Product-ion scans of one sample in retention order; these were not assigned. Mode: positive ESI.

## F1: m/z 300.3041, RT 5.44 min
Medium, 5 to 25%: 146.008,177.091,181.122,221.216,238.254,255.175,258.246 | Tall, over 25%: 104.070,257.245,282.276

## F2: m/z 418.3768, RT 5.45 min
Medium, 5 to 25%: 120.104,157.177,186.185,231.214,261.222,277.220,416.349 | Tall, over 25%: 156.173,260.221,276.218

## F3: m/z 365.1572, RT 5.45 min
Tall, over 25%: 127.076,137.984,164.079,173.043,179.081,207.172,241.166,279.286,311.174,363.163

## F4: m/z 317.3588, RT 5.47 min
Medium, 5 to 25%: 105.033,106.037,147.120,226.214,245.222,263.234,281.248,298.312,299.313 | Tall, over 25%: 149.059

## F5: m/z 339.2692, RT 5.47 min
Short, up to 5%: 93.074,337.230 | Medium, 5 to 25%: 337.201 | Tall, over 25%: 337.104

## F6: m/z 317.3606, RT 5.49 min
Medium, 5 to 25%: 97.100,105.034,111.115,149.130,161.128,179.140,245.226,281.245 | Tall, over 25%: 149.060,150.062

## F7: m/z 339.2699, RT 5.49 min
Medium, 5 to 25%: 97.969,105.069,141.958,188.866,197.124,213.083,253.114,324.285,337.225 | Tall, over 25%: 337.104

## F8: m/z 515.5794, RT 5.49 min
Short, up to 5%: 270.051 | Medium, 5 to 25%: 109.101,174.130,209.108,259.278,361.180,390.681,497.296,513.314 | Tall, over 25%: 258.279

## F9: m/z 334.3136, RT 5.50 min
Medium, 5 to 25%: 109.103,151.065,224.099,262.221,263.111,269.969,332.320 | Tall, over 25%: 105.033,149.059,150.065

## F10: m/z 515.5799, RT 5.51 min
Short, up to 5%: 139.070,155.069,183.105,189.156,402.068,415.230,513.367 | Medium, 5 to 25%: 259.281,321.170 | Tall, over 25%: 258.279

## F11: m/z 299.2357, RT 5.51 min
Medium, 5 to 25%: 141.129,253.196,265.175,281.050 | Tall, over 25%: 109.103,211.145,239.234,257.249,258.250,284.294

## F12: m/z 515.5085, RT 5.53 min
Medium, 5 to 25%: 171.107,192.874,240.235,259.246,259.281,263.201,428.509,512.263 | Tall, over 25%: 258.243,258.280

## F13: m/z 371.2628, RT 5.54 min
Tall, over 25%: 125.096,127.111,135.113,149.061,171.102,185.116,189.112,211.131,227.126,323.298

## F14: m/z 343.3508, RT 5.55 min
Medium, 5 to 25%: 107.081,164.080,205.057,246.914,255.233,264.214,292.200 | Tall, over 25%: 105.033,163.075,282.277

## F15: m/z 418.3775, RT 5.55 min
Medium, 5 to 25%: 102.091,118.088,186.184,187.192,230.213,261.223,277.219 | Tall, over 25%: 156.174,260.222,276.217

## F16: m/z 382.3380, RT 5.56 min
Medium, 5 to 25%: 127.145,171.174,215.199,240.160,321.265,367.303 | Tall, over 25%: 133.086,239.148,365.289,366.292

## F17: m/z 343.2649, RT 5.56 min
Medium, 5 to 25%: 125.097,165.091,282.274,283.281,285.117,291.196,309.244 | Tall, over 25%: 105.033,163.075,193.119

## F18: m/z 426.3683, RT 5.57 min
Medium, 5 to 25%: 133.085,177.110,215.201,305.104,359.138,364.147 | Tall, over 25%: 283.173,341.130,409.315,410.320

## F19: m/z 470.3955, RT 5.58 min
Medium, 5 to 25%: 117.093,177.113,215.199,221.138,259.226,327.201,390.759,454.347 | Tall, over 25%: 133.086,453.342

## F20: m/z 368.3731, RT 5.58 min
Tall, over 25%: 120.103,145.099,185.995,227.124,267.159,287.243,319.129,340.164,366.038,366.146

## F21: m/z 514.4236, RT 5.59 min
Medium, 5 to 25%: 127.148,133.085,177.110,221.138,259.225,371.227,498.373,499.377 | Tall, over 25%: 215.202,497.369

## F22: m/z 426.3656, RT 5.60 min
Medium, 5 to 25%: 133.084,177.112,239.150,283.178,304.234,321.299,364.147 | Tall, over 25%: 320.294,341.126,409.314

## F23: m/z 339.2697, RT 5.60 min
Medium, 5 to 25%: 97.970,109.983,142.163,147.115,253.123,264.189,299.174 | Tall, over 25%: 317.179,337.106,337.234

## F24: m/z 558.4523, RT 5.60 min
Medium, 5 to 25%: 121.103,133.086,177.111,215.202,259.225,327.198,415.253,453.335 | Tall, over 25%: 541.393,542.396

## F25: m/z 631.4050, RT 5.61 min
Tall, over 25%: 125.094,227.128,255.158,397.223,415.232,425.253,443.264,595.346,596.353,613.361

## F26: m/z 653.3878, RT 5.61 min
Medium, 5 to 25%: 125.094,189.116,338.105,365.132,398.222,426.278,616.363,651.336 | Tall, over 25%: 337.103,651.427

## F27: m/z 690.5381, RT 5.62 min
Tall, over 25%: 99.040,106.039,133.082,277.160,351.212,546.322,671.347,673.467,674.475,687.287

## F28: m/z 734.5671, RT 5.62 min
Tall, over 25%: 99.046,133.087,161.120,176.135,253.167,431.242,590.021,717.497,726.372,732.544

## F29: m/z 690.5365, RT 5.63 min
Tall, over 25%: 133.088,259.228,265.172,363.150,465.249,536.690,658.394,673.471,674.477,676.438

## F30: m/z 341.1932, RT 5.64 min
Medium, 5 to 25%: 105.032,107.049,133.064,135.080,145.064,173.097,299.166,325.144 | Tall, over 25%: 163.074,191.106

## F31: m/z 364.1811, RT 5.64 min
Tall, over 25%: 119.103,123.114,139.011,197.099,199.072,209.126,220.123,229.139,333.672,361.284

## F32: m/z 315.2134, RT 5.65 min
Medium, 5 to 25%: 149.025,171.079,188.114,269.188,279.231,297.295,313.235 | Tall, over 25%: 149.060,187.113,296.296

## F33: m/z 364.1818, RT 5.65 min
Tall, over 25%: 97.110,140.047,149.021,164.078,167.031,191.105,265.069,305.168,327.192,331.261

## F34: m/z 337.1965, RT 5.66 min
Tall, over 25%: 143.084,147.084,229.037,263.162,267.235,281.205,305.018,317.203,325.144,335.194

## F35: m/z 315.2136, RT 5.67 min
Medium, 5 to 25%: 105.034,117.069,188.114,199.109,296.295,313.236 | Tall, over 25%: 149.059,171.081,187.112,269.189

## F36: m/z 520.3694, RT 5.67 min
Medium, 5 to 25%: 237.135,437.237,503.324,505.983,517.297 | Tall, over 25%: 104.106,125.002,163.079,184.075,502.332

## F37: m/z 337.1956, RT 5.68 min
Tall, over 25%: 133.087,221.961,227.850,315.178,319.228,335.130,335.223

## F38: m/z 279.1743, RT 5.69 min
Medium, 5 to 25%: 97.065,121.064,150.029,150.976,152.107,167.032,245.226,254.149,263.240 | Tall, over 25%: 149.024

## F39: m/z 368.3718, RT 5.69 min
Tall, over 25%: 151.037,198.100,207.061,239.120,282.279,307.263,331.178,335.261,343.218,366.138

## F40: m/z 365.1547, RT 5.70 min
Tall, over 25%: 108.096,155.103,175.152,205.160,215.111,229.157,243.105,244.114,277.213,333.283

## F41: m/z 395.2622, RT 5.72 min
Tall, over 25%: 102.946,133.090,138.988,150.028,239.156,295.209,301.138,331.178,379.305,393.205

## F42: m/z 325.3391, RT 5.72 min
Tall, over 25%: 97.078,113.110,123.122,267.264,281.292,282.291,285.279,286.282,307.230,323.180

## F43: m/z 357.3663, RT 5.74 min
Medium, 5 to 25%: 97.099,105.031,135.045,295.220,296.242,297.296,333.291,340.283 | Tall, over 25%: 163.075,296.294

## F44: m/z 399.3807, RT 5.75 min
Medium, 5 to 25%: 297.296,397.342 | Tall, over 25%: 296.295

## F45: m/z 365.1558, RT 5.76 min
Tall, over 25%: 109.099,159.116,165.023,179.142,188.072,197.049,198.993,221.080,337.025,345.180

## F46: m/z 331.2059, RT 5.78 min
Medium, 5 to 25%: 139.112,149.021,149.084,150.064,155.108,205.096,279.230,313.275 | Tall, over 25%: 105.033,149.060

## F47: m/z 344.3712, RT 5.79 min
Medium, 5 to 25%: 102.090,115.042,120.101,164.078,175.018,327.077,327.188,342.359 | Tall, over 25%: 105.035,163.073

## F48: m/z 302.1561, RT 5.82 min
Medium, 5 to 25%: 97.104,105.032,144.025,164.081,243.831 | Tall, over 25%: 163.075

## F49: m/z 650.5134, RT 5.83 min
Tall, over 25%: 133.088,337.103,365.136,374.335,416.378,642.469,642.961,645.411,647.889,648.373

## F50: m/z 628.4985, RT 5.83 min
Medium, 5 to 25%: 221.136,416.373,625.880 | Tall, over 25%: 133.084,340.357,365.136,388.340,619.953,620.453,626.394

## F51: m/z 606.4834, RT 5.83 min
Medium, 5 to 25%: 402.354,599.442,603.865 | Tall, over 25%: 227.125,227.198,337.106,340.359,597.939,598.438,598.939

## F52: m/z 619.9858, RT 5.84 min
Tall, over 25%: 227.201,337.101,346.294,468.311,578.497,586.916,587.421,604.516,617.337,617.413

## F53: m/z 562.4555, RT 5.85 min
Medium, 5 to 25%: 227.204,388.341,416.370,472.436,516.462,553.697,554.912,555.411 | Tall, over 25%: 553.908,554.412

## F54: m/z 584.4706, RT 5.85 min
Medium, 5 to 25%: 316.280,330.302,333.712,582.411 | Tall, over 25%: 227.204,340.357,360.315,575.925,576.425,576.923

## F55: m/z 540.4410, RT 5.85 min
Medium, 5 to 25%: 311.694,336.237,374.327,388.347,402.354,428.411,472.437 | Tall, over 25%: 531.897,532.401,532.898

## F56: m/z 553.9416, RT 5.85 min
Tall, over 25%: 109.105,177.112,227.200,296.327,324.773,340.355,365.191,416.361,472.440,551.376

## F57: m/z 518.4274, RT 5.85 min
Medium, 5 to 25%: 311.686,336.238,340.356,402.358,416.371,511.392,516.847 | Tall, over 25%: 509.885,510.386,510.889

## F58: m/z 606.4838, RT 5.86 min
Tall, over 25%: 227.201,337.105,374.322,597.937,598.932,599.031,600.897,601.380,604.428,604.913

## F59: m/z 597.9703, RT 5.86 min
Tall, over 25%: 102.066,133.088,227.199,229.139,332.286,369.309,388.347,595.352,595.915,596.426

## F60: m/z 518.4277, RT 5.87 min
Medium, 5 to 25%: 133.080,227.198,324.773,340.358,346.780,416.381,510.891,511.396 | Tall, over 25%: 509.884,510.386

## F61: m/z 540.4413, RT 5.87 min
Medium, 5 to 25%: 227.200,311.693,359.332,374.324,416.370,418.358,468.309 | Tall, over 25%: 531.895,532.401,532.901

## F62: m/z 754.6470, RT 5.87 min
Tall, over 25%: 160.132,177.110,227.202,228.202,248.182,296.329,336.241,380.265,447.418,752.459

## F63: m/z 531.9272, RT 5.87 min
Tall, over 25%: 133.086,228.201,269.195,295.985,298.127,375.882,402.355,430.392,528.864,529.318

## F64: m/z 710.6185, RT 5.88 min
Tall, over 25%: 204.154,227.200,248.192,278.195,296.329,297.330,314.796,365.139,484.306,538.219

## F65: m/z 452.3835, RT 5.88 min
Medium, 5 to 25%: 133.089,296.324,324.774,361.314,374.320,381.271,421.276,444.847 | Tall, over 25%: 443.846,444.344

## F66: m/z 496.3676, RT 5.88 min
Medium, 5 to 25%: 185.077 | Tall, over 25%: 104.107,124.998,133.084,184.073,302.762,478.327,487.869,488.367,488.876

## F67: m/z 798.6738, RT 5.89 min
Medium, 5 to 25%: 161.093,292.212,297.336,328.318,336.237,486.773 | Tall, over 25%: 248.188,296.330,380.262,795.540

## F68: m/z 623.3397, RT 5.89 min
Tall, over 25%: 143.089,199.128,227.130,227.205,248.186,380.259,465.856,476.835,621.354,621.426

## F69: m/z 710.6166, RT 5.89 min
Tall, over 25%: 116.106,227.200,248.190,278.197,293.207,296.328,297.329,336.230,365.129,469.322

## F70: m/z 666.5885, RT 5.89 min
Tall, over 25%: 133.085,177.110,227.198,232.125,248.189,296.333,297.339,312.330,337.105,664.478

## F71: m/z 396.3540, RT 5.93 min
Medium, 5 to 25%: 134.089,177.112,185.188,229.216,273.243,381.314 | Tall, over 25%: 133.086,239.149,379.306,380.308

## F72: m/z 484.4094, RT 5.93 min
Medium, 5 to 25%: 177.110,221.141,229.215,273.243,338.051,469.365 | Tall, over 25%: 133.084,327.200,467.357,468.361

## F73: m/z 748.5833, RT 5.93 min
Medium, 5 to 25%: 163.072,327.246,369.129,733.522,746.439 | Tall, over 25%: 133.086,177.113,265.164,731.513,732.518

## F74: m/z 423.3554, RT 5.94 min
Medium, 5 to 25%: 134.091,185.189,221.138,229.216,322.361,323.313 | Tall, over 25%: 133.086,177.111,283.175,322.309

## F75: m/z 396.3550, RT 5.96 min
Medium, 5 to 25%: 141.164,177.112,185.184,229.218,240.155,274.249,380.305 | Tall, over 25%: 133.086,239.150,379.305

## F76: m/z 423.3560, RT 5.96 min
Medium, 5 to 25%: 133.086,134.089,161.136,177.110,185.186,229.216,273.242,283.177,323.314 | Tall, over 25%: 322.309

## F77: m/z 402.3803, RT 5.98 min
Medium, 5 to 25%: 190.114,319.125,340.318,355.147,356.150,373.158,381.194,384.317 | Tall, over 25%: 283.263,284.266

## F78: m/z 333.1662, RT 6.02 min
Medium, 5 to 25%: 105.032,107.069,150.063,173.116,231.169,247.127,312.330,331.193 | Tall, over 25%: 149.060,253.215

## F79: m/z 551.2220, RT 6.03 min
Medium, 5 to 25%: 133.089,318.274,528.138,528.993,536.381,544.906,545.405 | Tall, over 25%: 105.033,149.059,193.088

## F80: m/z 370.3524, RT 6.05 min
Tall, over 25%: 106.086,121.101,132.089,133.061,175.123,222.154,309.273,317.047,326.049,335.062

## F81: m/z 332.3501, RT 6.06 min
Medium, 5 to 25%: 295.212,330.326 | Tall, over 25%: 103.058,104.062,105.033,119.087,149.059,150.063,212.238,312.326

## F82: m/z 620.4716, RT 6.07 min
Medium, 5 to 25%: 165.092,212.933,302.762 | Tall, over 25%: 133.083,233.189,385.109,577.132,603.409,604.415,616.926

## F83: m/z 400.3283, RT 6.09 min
Medium, 5 to 25%: 105.034,121.066,165.091,209.118,272.157,283.265,383.279,384.283 | Tall, over 25%: 163.075,271.154

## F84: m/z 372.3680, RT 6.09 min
Medium, 5 to 25%: 153.991,253.019,284.266,295.048,310.307,341.029,370.371 | Tall, over 25%: 105.033,163.075,283.262

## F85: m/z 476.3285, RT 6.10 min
Medium, 5 to 25%: 135.081,136.082,161.092,163.076,173.097,192.110,323.160,459.272 | Tall, over 25%: 191.107,309.206

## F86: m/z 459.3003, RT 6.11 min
Medium, 5 to 25%: 105.033,107.049,163.075,173.096,192.111,235.129,253.143,309.205 | Tall, over 25%: 135.081,191.105

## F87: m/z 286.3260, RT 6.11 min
Medium, 5 to 25%: 137.138,153.131,181.154,199.170,202.183,215.198,235.210,269.159,284.289 | Tall, over 25%: 284.330

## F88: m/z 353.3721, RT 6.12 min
Tall, over 25%: 97.075,105.032,112.099,125.104,163.073,199.038,209.203,313.179,331.195,335.344

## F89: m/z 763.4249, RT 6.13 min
Short, up to 5%: 366.141 | Medium, 5 to 25%: 146.981,221.055,321.144,365.136 | Tall, over 25%: 421.233,422.236

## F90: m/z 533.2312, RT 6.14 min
Short, up to 5%: 504.143,521.145 | Medium, 5 to 25%: 105.033,163.075,363.130,364.126,381.099,399.111,503.137 | Tall, over 25%: 362.127

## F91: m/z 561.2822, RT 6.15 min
Medium, 5 to 25%: 105.031,255.031,392.181,521.150 | Tall, over 25%: 337.107,355.120,362.126,390.175,390.678,391.175

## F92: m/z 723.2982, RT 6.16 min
Short, up to 5%: 163.074 | Medium, 5 to 25%: 365.131,383.111,384.106 | Tall, over 25%: 381.110,382.114

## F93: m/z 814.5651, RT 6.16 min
Medium, 5 to 25%: 123.078,199.070,299.162,321.143,400.252,637.293,811.380,812.655 | Tall, over 25%: 399.250,421.232

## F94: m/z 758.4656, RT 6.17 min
Short, up to 5%: 107.085,321.144 | Medium, 5 to 25%: 105.030,163.080,199.072,365.137,399.251,422.240,435.091 | Tall, over 25%: 421.233

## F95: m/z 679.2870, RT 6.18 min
Medium, 5 to 25%: 117.087,124.998,334.188,338.101,349.289,506.789,656.793 | Tall, over 25%: 337.104,365.136,366.139

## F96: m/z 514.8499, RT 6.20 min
Medium, 5 to 25%: 228.204,311.252,499.358,504.330,506.309 | Tall, over 25%: 227.200,503.828,506.810,512.344,512.842

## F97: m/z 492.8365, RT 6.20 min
Medium, 5 to 25%: 482.812,485.294,490.825 | Tall, over 25%: 227.201,228.205,481.811,482.315,484.295,484.798,490.327

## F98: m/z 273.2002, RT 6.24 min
Medium, 5 to 25%: 129.067,183.124,198.137 | Tall, over 25%: 157.068,157.101,197.134,210.102,225.128,255.175,256.180

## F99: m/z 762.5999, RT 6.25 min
Tall, over 25%: 133.084,177.113,221.133,243.227,335.124,377.198,452.276,745.524,746.535,759.466

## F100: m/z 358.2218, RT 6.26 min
Medium, 5 to 25%: 114.052,130.056,150.023,167.136,241.212,259.024,274.056,336.135 | Tall, over 25%: 105.033,163.074

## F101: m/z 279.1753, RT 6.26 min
Short, up to 5%: 167.035 | Medium, 5 to 25%: 121.028,150.026 | Tall, over 25%: 149.023

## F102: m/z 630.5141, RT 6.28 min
Medium, 5 to 25%: 177.110,199.204 | Tall, over 25%: 133.085,221.138,243.229,335.130,459.282,613.453,614.456,615.456

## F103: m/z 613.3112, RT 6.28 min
Medium, 5 to 25%: 255.228,287.260,301.142,309.190,310.189,397.245 | Tall, over 25%: 133.086,177.113,335.126,336.126

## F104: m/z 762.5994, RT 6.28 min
Tall, over 25%: 133.086,291.179,503.857,538.367,659.068,725.421,745.016,760.441,760.552,760.974

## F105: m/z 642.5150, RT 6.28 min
Medium, 5 to 25%: 149.059,366.137,600.918 | Tall, over 25%: 205.087,313.145,360.305,365.136,633.967,634.474,640.398

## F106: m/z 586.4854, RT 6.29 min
Medium, 5 to 25%: 177.113,221.138,243.232,265.164,287.259,309.188,415.254 | Tall, over 25%: 133.086,569.426,570.429

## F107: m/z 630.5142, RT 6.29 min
Medium, 5 to 25%: 221.139,287.254,331.289,415.254,614.455 | Tall, over 25%: 133.083,177.111,243.230,265.166,613.451

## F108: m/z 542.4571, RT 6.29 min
Medium, 5 to 25%: 133.085,177.110,221.135,243.233,265.163,287.254,371.226,527.404 | Tall, over 25%: 525.399,526.404

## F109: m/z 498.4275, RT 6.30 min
Medium, 5 to 25%: 133.087,177.111,199.207,221.138,243.232,265.160,287.257 | Tall, over 25%: 327.199,481.374,482.376

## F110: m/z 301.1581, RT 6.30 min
Tall, over 25%: 112.116,149.050,191.002,208.106,225.042,226.208,258.155,258.251,281.048,299.063

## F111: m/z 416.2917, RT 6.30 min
Short, up to 5%: 152.101,257.245 | Medium, 5 to 25%: 133.087,141.113,320.286 | Tall, over 25%: 151.096,319.285

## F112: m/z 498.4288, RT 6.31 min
Medium, 5 to 25%: 133.085,177.114,221.136,243.230,283.174,287.257,327.200,482.378,483.378 | Tall, over 25%: 481.373

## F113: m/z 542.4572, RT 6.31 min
Medium, 5 to 25%: 133.085,177.112,221.139,244.239,287.257,371.229,526.404,527.403 | Tall, over 25%: 243.230,525.399

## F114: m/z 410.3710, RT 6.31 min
Medium, 5 to 25%: 133.086,151.095,177.112,199.202,240.152,243.230,287.257,394.325 | Tall, over 25%: 239.149,393.322

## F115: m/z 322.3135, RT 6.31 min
Medium, 5 to 25%: 133.085,152.100,227.022,267.001,300.060,306.273 | Tall, over 25%: 151.097,281.050,299.061,305.266

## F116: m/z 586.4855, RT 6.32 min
Tall, over 25%: 133.086,221.139,227.202,255.229,273.255,287.257,415.255,416.252,569.424,570.428

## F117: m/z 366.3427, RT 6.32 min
Medium, 5 to 25%: 155.178,177.112,243.232,327.198,345.210,351.303 | Tall, over 25%: 133.085,195.122,349.294,350.297

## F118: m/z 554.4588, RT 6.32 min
Medium, 5 to 25%: 177.113,204.159,402.357,430.382,430.762,551.312 | Tall, over 25%: 227.200,545.914,546.413,546.912

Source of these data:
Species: Homo sapiens
Instrument: maXis
Study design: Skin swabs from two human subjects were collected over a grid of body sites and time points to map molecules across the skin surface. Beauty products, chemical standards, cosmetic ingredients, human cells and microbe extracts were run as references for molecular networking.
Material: skin swab
Title: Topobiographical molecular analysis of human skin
